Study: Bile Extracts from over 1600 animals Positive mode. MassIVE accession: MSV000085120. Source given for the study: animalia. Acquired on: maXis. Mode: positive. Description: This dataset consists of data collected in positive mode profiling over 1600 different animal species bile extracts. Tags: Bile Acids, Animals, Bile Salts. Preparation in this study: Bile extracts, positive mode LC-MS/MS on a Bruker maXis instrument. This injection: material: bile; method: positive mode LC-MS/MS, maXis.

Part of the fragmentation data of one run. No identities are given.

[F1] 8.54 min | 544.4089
544.411=100.0
276.195=8.0
542.407=3.7
191.142=3.4
541.533=3.1
541.408=2.9
541.375=2.6
190.932=2.6
487.265=2.5
142.942=2.4

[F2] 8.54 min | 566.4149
566.416=100.0
298.176=32.2
226.948=17.6
284.293=14.0
311.287=12.4
264.268=10.3
276.194=7.4
158.959=7.3
312.329=5.8
564.547=4.8

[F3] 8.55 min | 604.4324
604.431=100.0
298.177=40.0
276.196=23.3
602.415=22.8
299.179=7.4
277.201=5.7
461.261=4.7
121.066=2.8
462.266=2.1
149.097=2.0

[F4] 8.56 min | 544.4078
544.413=100.0
276.199=18.9
541.410=14.7
542.534=11.2
135.004=11.0
184.076=9.9
542.408=8.7
541.544=8.5
206.896=8.4
501.521=7.8

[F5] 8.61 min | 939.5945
939.594=100.0
184.072=3.4
554.414=2.8
494.385=2.8
468.378=2.6
200.958=1.6
336.118=1.3
630.457=1.2
495.405=1.2
937.529=1.2

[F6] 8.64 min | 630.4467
630.447=100.0
298.177=35.0
276.194=11.6
299.181=5.2
277.200=4.5
628.428=4.2
121.065=1.5
571.383=1.2

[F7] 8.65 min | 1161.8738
630.446=100.0
554.417=51.5
631.451=45.6
555.422=18.3
632.452=9.9
556.421=3.4
628.435=3.1

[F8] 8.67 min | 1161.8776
630.449=100.0
554.417=53.3
631.455=51.2
555.423=22.1
632.456=10.3
628.428=7.5
580.443=7.2
602.414=5.7
581.442=5.0
556.423=4.7

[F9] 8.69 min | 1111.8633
580.431=100.0
554.415=89.4
581.434=37.5
555.418=32.1
582.438=8.2
556.423=6.7

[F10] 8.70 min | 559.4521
276.195=100.0
294.205=30.2
121.065=24.4
277.199=21.1
191.142=12.4
556.421=11.7
208.169=9.4
149.096=8.8
135.080=7.3
295.211=6.8

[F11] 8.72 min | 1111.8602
580.431=100.0
554.415=95.5
581.433=44.0
555.419=35.5
582.439=8.2
556.420=4.0

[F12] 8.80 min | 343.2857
184.071=100.0
264.262=23.8
341.353=18.1
265.258=11.4
185.076=10.4
283.256=9.4
325.054=5.6

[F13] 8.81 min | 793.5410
666.482=100.0
542.488=82.9
725.557=61.4
726.548=35.5
667.485=32.8
543.490=26.8
146.978=26.4
184.072=20.6
611.434=14.7
613.487=14.1

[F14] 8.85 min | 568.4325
568.431=100.0
298.176=21.7
276.195=11.5
299.182=5.7
566.567=2.7
226.949=2.2
277.199=2.1
121.067=1.5
149.098=1.4
135.077=1.2

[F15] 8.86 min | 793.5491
666.484=100.0
542.489=95.8
725.554=64.9
543.489=37.9
667.490=34.0
726.558=23.6
184.073=21.6
146.985=19.0
613.484=17.2
727.567=12.9

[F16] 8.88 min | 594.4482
594.448=100.0
298.175=27.3
211.093=13.5
276.198=13.2
340.352=11.4
283.260=8.8
311.297=8.1
312.335=7.7
184.071=5.6
592.573=5.5

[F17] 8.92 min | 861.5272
666.488=100.0
725.550=88.6
542.493=75.4
543.496=36.1
726.566=35.6
667.482=32.5
146.980=31.9
496.417=14.6
668.497=11.4
226.950=10.0

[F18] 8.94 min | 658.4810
658.472=100.0
655.494=40.0
656.490=29.1
298.162=22.1
276.197=11.2
375.219=9.5
377.268=8.9
216.925=7.9
461.249=7.9
277.190=7.3

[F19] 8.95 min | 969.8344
496.408=100.0
497.412=42.0
226.953=22.5
725.552=9.6
496.302=8.1
498.420=7.0
967.672=6.4
967.625=6.0
146.985=4.9
666.454=4.6

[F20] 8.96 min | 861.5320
666.480=100.0
725.554=89.3
542.493=83.5
667.486=49.5
726.543=39.4
146.981=22.8
543.488=20.9
668.478=19.0
543.450=15.8
184.075=14.0

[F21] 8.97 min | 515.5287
515.529=100.0
305.283=6.8
333.332=6.4
290.270=5.0
513.511=4.3
318.289=3.9
333.277=3.7
305.240=3.4
256.263=3.3
513.399=2.9

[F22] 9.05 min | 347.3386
347.340=100.0
165.138=17.2
276.249=10.2
135.096=7.9
305.284=7.2
291.283=7.2
150.116=7.1
166.144=5.9
291.262=5.3
137.105=5.0

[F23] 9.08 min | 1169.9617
405.311=100.0
406.314=29.6
423.323=23.6
424.329=6.5
446.337=4.7
407.319=4.1
787.636=3.6

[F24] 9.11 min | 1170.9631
405.310=100.0
423.323=32.4
406.311=26.5
725.556=9.7
446.342=8.6
424.327=7.5
226.953=6.6
666.479=6.4
726.574=5.6
407.329=5.4

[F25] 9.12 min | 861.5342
666.481=100.0
725.558=66.0
542.490=57.1
667.489=41.4
726.565=38.1
543.489=33.1
226.955=16.8
146.982=10.3
668.466=9.3
727.540=8.0

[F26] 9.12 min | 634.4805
634.484=100.0
226.949=49.6
632.474=26.2
631.466=23.6
158.960=16.3
276.189=14.8
298.182=14.2
251.126=11.1
377.262=9.8
226.878=6.9

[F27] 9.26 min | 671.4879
671.489=100.0
415.247=52.0
355.185=19.6
669.509=17.7
653.473=17.0
373.185=16.5
416.241=16.2
654.484=13.6
397.241=13.2
169.117=8.7

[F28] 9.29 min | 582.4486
298.176=100.0
580.477=91.6
580.443=89.9
276.196=87.9
164.921=28.6
579.409=26.4
326.313=22.4
298.121=22.1
277.200=20.3
301.209=20.3

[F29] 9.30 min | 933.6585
933.658=100.0
931.648=14.9
627.537=14.7
226.947=13.8
184.072=11.7
542.491=10.7
628.545=10.4
865.662=10.1
667.519=8.1
188.099=8.0

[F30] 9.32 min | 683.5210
683.520=100.0
681.513=7.9
413.312=6.6
399.237=5.5
343.222=5.2
191.136=4.5
226.950=3.7
158.966=3.2
341.303=3.2
414.318=3.1

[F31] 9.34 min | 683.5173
683.521=100.0
413.333=15.8
343.216=11.5
681.522=9.6
399.253=8.4
158.963=5.3
413.288=4.7
649.556=4.3
681.467=4.1
378.275=3.8

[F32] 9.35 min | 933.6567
933.646=100.0
931.643=19.8
226.936=14.7
158.966=14.0
931.707=14.0
725.553=8.8
931.570=7.4
727.568=7.3
726.562=5.6
860.622=5.2

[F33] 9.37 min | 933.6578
933.657=100.0
226.954=38.6
931.625=21.6
158.974=11.6
666.474=11.2
726.551=9.5
667.481=9.3
725.551=8.9
560.491=8.7
865.654=6.8

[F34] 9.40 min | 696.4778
560.501=100.0
561.503=25.8
560.434=13.1
311.292=7.0
569.389=6.4
693.514=5.9
200.948=5.4
226.952=5.0
560.335=4.9
626.496=4.8

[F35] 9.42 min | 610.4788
610.477=100.0
298.177=20.4
276.192=8.1
200.953=6.3
299.183=4.3
608.414=2.3
135.005=1.5
336.920=1.5
355.186=1.5
569.357=1.5

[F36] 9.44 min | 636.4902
636.495=100.0
226.948=20.4
298.173=19.2
276.193=12.7
633.497=9.0
633.531=6.1
634.512=5.6
158.961=5.4
633.447=4.8
634.474=4.5

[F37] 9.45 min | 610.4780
610.477=100.0
298.176=26.0
200.953=10.4
276.191=9.3
298.138=3.9
608.489=3.1
608.396=3.1
135.001=2.8
270.967=2.7
277.204=2.7

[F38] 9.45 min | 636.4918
636.487=100.0
298.173=33.6
226.950=26.9
158.965=20.1
276.201=15.7
634.461=10.4
633.487=9.8
634.506=8.2
367.339=6.9
226.903=6.7

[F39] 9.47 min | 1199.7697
1199.775=100.0
725.552=4.8
1197.725=4.1
726.580=3.3
226.951=2.9
430.908=2.9
725.513=2.8
1197.800=2.8
1197.671=2.2
294.933=2.1

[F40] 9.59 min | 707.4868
184.074=100.0
639.496=52.6
185.074=24.9
640.483=24.9
640.505=23.4
200.949=13.4
158.962=8.3
573.392=6.7
640.421=5.7
705.490=4.2

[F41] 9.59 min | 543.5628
543.562=100.0
200.951=30.6
541.552=17.3
333.318=16.2
135.000=12.1
256.262=10.6
305.287=6.1
311.297=5.6
540.531=5.5
285.290=4.9

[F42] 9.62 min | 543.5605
543.563=100.0
200.955=26.6
135.001=14.2
333.321=11.1
311.295=10.5
541.558=6.7
284.284=4.4
541.483=4.3
540.554=4.1
270.965=3.7

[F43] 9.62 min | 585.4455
585.447=100.0
583.443=19.9
298.176=15.5
582.450=12.9
226.954=10.7
529.410=9.2
121.066=8.1
244.963=5.5
583.508=5.3
333.183=5.2

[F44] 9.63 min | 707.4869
184.072=100.0
639.499=72.2
640.497=39.2
200.955=15.0
158.970=11.3
185.072=11.0
226.954=9.1
325.213=8.6
216.920=7.5
337.275=7.4

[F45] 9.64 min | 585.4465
585.452=100.0
583.442=23.8
582.425=14.9
158.966=10.7
298.163=10.2
529.396=9.0
327.224=6.9
122.065=6.8
175.037=5.7
529.342=5.3

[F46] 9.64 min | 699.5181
184.072=100.0
226.951=68.0
699.517=43.7
158.961=31.2
415.247=22.5
415.225=21.3
397.251=13.3
397.223=12.2
681.496=12.0
483.302=7.9

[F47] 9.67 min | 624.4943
622.035=100.0
624.491=28.2
540.009=12.8
340.353=11.8
158.962=9.1
226.955=8.6
621.929=7.9
216.923=7.8
311.291=6.8
622.972=4.9

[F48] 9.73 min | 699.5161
184.074=100.0
226.947=47.5
158.965=27.1
699.523=22.0
415.237=10.2
639.484=8.6
226.912=8.4
562.506=7.8
176.069=6.0
134.998=5.5

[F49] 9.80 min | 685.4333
685.433=100.0
683.512=0.5

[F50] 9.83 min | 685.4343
685.435=100.0

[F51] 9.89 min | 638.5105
638.511=100.0
298.181=30.2
276.202=19.2
226.945=11.4
299.180=9.1
158.959=8.9
636.491=5.0
276.172=4.4
283.265=3.9
216.914=3.8

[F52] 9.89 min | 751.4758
615.494=100.0
616.498=46.8
685.439=25.5
184.070=16.8
158.963=11.7
617.471=10.7
686.456=9.6
709.369=9.6
226.958=9.4
617.515=9.1

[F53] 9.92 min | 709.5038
641.514=100.0
642.518=38.8
495.273=30.4
607.396=27.3
551.338=26.4
663.456=15.5
608.396=13.1
200.960=13.0
552.326=12.0
643.512=10.3

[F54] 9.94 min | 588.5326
588.528=100.0
226.956=10.0
216.919=9.9
585.602=7.0
586.623=6.8
315.196=5.3
161.063=5.1
586.445=4.9
136.066=4.1
244.984=4.1

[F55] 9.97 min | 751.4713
615.494=100.0
616.501=55.9
615.400=15.1
184.072=13.0
617.480=12.2
685.447=12.1
226.950=7.4
158.964=6.7
313.250=6.6
685.372=6.3

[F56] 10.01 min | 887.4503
226.952=100.0
158.965=27.8
885.746=12.7
216.926=7.6
227.939=7.3
294.936=7.3
641.523=6.9
884.697=6.7
271.986=6.3
270.978=6.1

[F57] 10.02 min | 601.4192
233.074=100.0
601.428=18.3
234.078=12.6
158.965=11.4
135.007=11.1
369.344=10.7
270.985=10.2
599.614=10.2
152.074=9.2
599.656=8.8

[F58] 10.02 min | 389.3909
389.389=100.0
179.156=22.2
333.327=12.2
374.370=9.0
334.325=8.0
123.086=7.7
180.153=7.7
319.317=5.1
205.045=5.0
127.125=4.9

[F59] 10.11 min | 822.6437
822.638=100.0
641.516=13.3
226.953=11.2
158.965=11.0
184.073=10.6
216.918=10.5
690.591=7.5
765.511=6.0
200.952=5.2
642.511=5.1

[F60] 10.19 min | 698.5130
330.168=100.0
698.508=31.6
632.563=26.8
226.951=25.5
633.567=18.0
230.149=14.6
331.169=14.0
158.964=7.1
230.124=6.3
184.066=5.9

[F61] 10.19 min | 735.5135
667.530=100.0
668.528=37.1
226.948=24.2
200.956=11.4
667.431=9.0
669.497=8.6
733.420=7.6
369.223=6.7
733.514=6.5
733.562=6.5

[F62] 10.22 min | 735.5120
667.522=100.0
226.954=51.2
668.520=30.2
733.566=12.5
669.548=11.9
668.426=10.6
158.966=8.3
200.939=7.4
735.518=6.6
326.893=6.2

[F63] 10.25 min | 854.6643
854.667=100.0
226.953=24.5
216.920=14.9
184.071=11.8
617.508=10.7
669.475=9.7
270.975=7.0
784.477=6.8
382.994=5.3
309.960=5.1

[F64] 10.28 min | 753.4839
617.513=100.0
618.515=41.5
684.585=21.7
619.524=14.8
226.951=14.2
158.963=11.9
184.068=11.4
686.619=7.6
618.442=7.1
685.587=7.0

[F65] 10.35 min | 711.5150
643.519=100.0
644.522=34.1
226.952=20.8
200.951=15.9
643.431=12.1
645.523=9.6
216.922=7.7
135.002=7.1
344.193=6.9
643.350=6.2

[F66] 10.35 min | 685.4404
685.434=100.0
617.508=56.7
618.513=20.4
682.543=11.2
226.954=8.8
618.449=8.4
329.242=7.3
303.008=6.8
270.956=6.8
216.921=6.5

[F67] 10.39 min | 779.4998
643.525=100.0
644.535=32.0
184.072=20.2
644.451=8.3
200.954=6.8
226.940=6.1
216.916=5.5
413.182=5.2
385.137=5.1
708.999=4.8

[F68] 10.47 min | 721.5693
721.566=100.0
353.229=99.5
542.483=35.3
354.237=24.9
666.478=18.3
351.214=13.9
354.207=13.3
243.938=12.9
226.940=11.1
146.982=8.4

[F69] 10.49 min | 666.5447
666.542=100.0
226.949=29.6
158.968=15.1
298.177=14.4
200.954=12.9
379.339=12.9
276.200=9.7
134.998=7.7
276.177=6.2
298.137=6.1

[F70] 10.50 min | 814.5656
678.602=100.0
745.572=24.7
679.608=24.0
270.973=23.8
336.931=13.4
746.570=13.2
200.957=10.4
678.522=9.9
404.922=9.4
812.582=8.1

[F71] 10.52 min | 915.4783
226.950=100.0
158.963=40.7
643.513=9.8
646.566=6.7
158.930=6.3
200.958=6.2
679.576=5.4
294.917=5.4
135.002=5.0
227.947=4.1

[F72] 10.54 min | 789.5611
721.577=100.0
353.230=48.2
722.582=32.0
226.950=21.2
721.484=19.3
542.494=15.4
666.492=11.3
244.975=10.0
725.549=9.0
243.942=8.2

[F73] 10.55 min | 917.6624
226.950=100.0
158.962=50.0
917.649=17.4
294.937=14.7
646.580=11.9
227.953=8.9
854.656=8.8
216.926=8.6
643.518=8.4
915.635=7.5

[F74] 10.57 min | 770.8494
226.952=100.0
294.941=20.8
158.965=20.0
704.620=13.1
362.926=11.6
430.919=10.5
226.901=5.8
227.954=5.5
705.571=5.5
514.362=4.8

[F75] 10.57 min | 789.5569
721.576=100.0
722.578=55.3
353.233=52.5
226.952=24.2
354.231=19.5
666.492=16.2
725.560=12.0
176.057=11.2
542.507=10.5
723.570=10.4

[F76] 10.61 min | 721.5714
353.228=100.0
721.571=81.3
354.229=25.7
226.949=16.7
542.487=13.5
666.487=10.4
353.151=6.9
719.550=5.6
243.939=5.0
200.955=4.7

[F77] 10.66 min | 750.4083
709.380=100.0
711.376=62.0
710.382=46.9
712.386=21.6
616.565=12.1
226.949=9.7
617.561=9.5
693.333=6.9
709.223=6.1
184.073=5.7

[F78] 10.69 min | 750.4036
709.385=100.0
711.376=71.6
710.380=48.6
712.382=31.5
709.301=24.4
270.979=19.5
616.569=17.1
135.006=12.7
226.947=12.3
679.612=11.6

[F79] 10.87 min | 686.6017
686.604=100.0
619.518=25.2
620.535=14.1
226.955=8.7
158.967=7.5
619.450=7.5
616.551=7.2
270.965=4.8
280.898=4.5
312.983=4.0

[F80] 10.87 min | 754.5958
686.612=100.0
687.607=52.1
688.616=37.6
619.536=22.3
226.948=20.5
711.375=17.7
689.606=16.5
712.389=11.7
184.067=11.0
158.964=10.5

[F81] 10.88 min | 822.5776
686.605=100.0
686.543=30.0
687.607=29.0
226.953=26.9
688.584=19.7
158.966=17.0
688.620=14.7
641.481=10.4
619.517=9.7
184.077=9.5

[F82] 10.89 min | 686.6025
686.606=100.0
619.520=46.6
620.530=30.9
158.974=7.8
226.941=6.8
616.564=5.7
619.332=5.6
684.588=5.6
392.882=5.1
366.807=4.8

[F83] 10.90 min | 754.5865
686.600=100.0
687.619=38.4
688.619=33.4
619.529=33.3
620.520=16.0
226.953=15.3
712.370=13.1
710.386=11.6
711.343=10.8
688.516=10.7

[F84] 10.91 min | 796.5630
660.590=100.0
661.595=48.2
662.579=17.9
542.488=12.9
146.980=10.0
666.492=10.0
725.546=9.8
226.947=8.7
543.491=7.4
660.448=5.5

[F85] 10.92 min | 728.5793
660.591=100.0
661.595=48.8
542.488=19.7
662.581=17.8
685.443=17.6
662.605=17.3
666.491=14.3
660.452=10.7
543.494=10.0
686.430=9.9

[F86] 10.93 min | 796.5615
660.588=100.0
661.590=35.1
662.597=13.3
542.486=9.1
667.474=8.1
216.919=6.3
725.553=6.0
666.433=5.2
158.968=5.1
662.555=5.1

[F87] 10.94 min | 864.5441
226.949=100.0
158.963=86.1
660.593=32.1
542.481=13.7
661.576=10.6
543.487=9.1
667.485=8.0
666.487=7.3
725.569=7.1
362.942=6.9

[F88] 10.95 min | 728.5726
660.587=100.0
661.594=41.1
662.595=12.1
666.477=9.0
542.493=8.9
685.438=8.0
543.488=6.3
686.424=5.7
725.569=4.9
226.954=4.5

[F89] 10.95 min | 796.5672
660.589=100.0
661.592=40.5
662.598=17.6
226.952=9.2
666.471=6.1
663.599=5.8
661.443=5.3
542.481=4.6
727.580=3.9
667.503=3.3

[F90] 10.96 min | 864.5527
226.950=100.0
158.963=82.6
660.584=28.5
667.467=12.7
542.486=8.9
661.596=8.7
162.053=7.4
227.953=7.2
661.557=6.4
662.614=6.2

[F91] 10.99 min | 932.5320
226.949=100.0
158.963=30.4
294.938=14.7
660.577=14.1
725.541=7.9
661.592=6.9
542.477=5.2
868.683=4.0
227.948=3.4
666.494=3.4

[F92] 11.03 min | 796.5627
660.590=100.0
661.603=47.6
662.609=22.8
662.573=19.3
666.470=18.5
543.495=15.3
362.918=14.8
542.492=14.8
226.950=14.2
725.542=10.9

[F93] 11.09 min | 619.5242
539.995=100.0
264.268=60.6
475.994=55.7
539.943=36.9
331.943=32.9
477.989=30.3
415.987=26.3
262.260=24.9
290.932=24.0
415.954=23.1

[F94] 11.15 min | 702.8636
226.951=100.0
184.073=50.2
158.964=20.3
185.077=6.4
362.924=5.6
227.956=4.5
294.934=4.0

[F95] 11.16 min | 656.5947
656.590=100.0
226.955=11.5
135.007=8.4
314.966=6.7
314.998=6.1
158.961=6.0
315.180=5.4
176.063=4.6
131.082=4.5
270.981=4.3

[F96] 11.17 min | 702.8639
226.951=100.0
184.071=43.9
158.964=30.0
362.929=10.6
294.933=7.6
227.957=5.2
430.912=3.0

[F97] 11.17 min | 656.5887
656.591=100.0
226.949=12.8
653.508=6.0
216.910=5.5
361.326=5.5
130.971=4.9
135.003=4.9
200.951=4.9
642.615=4.9
653.352=4.7

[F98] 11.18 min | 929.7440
226.950=100.0
158.963=23.3
200.956=14.4
725.558=13.8
725.529=10.8
927.742=10.5
666.484=9.7
660.592=9.5
656.589=9.0
927.683=8.5

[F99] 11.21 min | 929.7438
226.951=100.0
929.735=28.4
158.965=15.6
725.554=14.2
362.932=11.5
270.969=11.4
726.548=7.3
656.570=7.2
430.915=7.1
927.700=6.5

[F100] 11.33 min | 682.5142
682.516=100.0
226.952=19.7
135.002=12.4
296.158=10.4
270.978=10.3
226.929=8.1
204.990=7.4
162.045=7.3
158.945=4.6
680.584=4.6
